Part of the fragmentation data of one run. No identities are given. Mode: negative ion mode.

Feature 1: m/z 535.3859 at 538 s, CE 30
313.1985  999

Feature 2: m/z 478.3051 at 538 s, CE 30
310.2847  999

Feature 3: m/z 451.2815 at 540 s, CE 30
283.2642  999

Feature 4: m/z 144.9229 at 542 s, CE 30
100.9333  999

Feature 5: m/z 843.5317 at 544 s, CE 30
843.5338  999

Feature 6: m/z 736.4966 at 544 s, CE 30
277.2176  999
279.2335  822
736.4965  639
152.9966  173

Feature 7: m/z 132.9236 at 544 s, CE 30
100.9323  999

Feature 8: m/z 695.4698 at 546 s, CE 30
279.2344  999

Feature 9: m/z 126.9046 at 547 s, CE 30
126.9043  999

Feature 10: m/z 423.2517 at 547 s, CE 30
255.2326  999

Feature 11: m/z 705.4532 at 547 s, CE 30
277.2180  999

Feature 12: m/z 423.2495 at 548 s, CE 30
255.2331  999

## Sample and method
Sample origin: Ipomoea batatas
MS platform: Shimadzu LCMS-9030
Study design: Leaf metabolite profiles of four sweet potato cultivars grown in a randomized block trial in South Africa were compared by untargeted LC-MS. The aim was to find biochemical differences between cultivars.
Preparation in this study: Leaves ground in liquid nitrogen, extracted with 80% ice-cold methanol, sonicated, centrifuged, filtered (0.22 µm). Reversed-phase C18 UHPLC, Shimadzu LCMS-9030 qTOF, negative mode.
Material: leaves
Extract: 80% methanol
Strain: Atacama
Method: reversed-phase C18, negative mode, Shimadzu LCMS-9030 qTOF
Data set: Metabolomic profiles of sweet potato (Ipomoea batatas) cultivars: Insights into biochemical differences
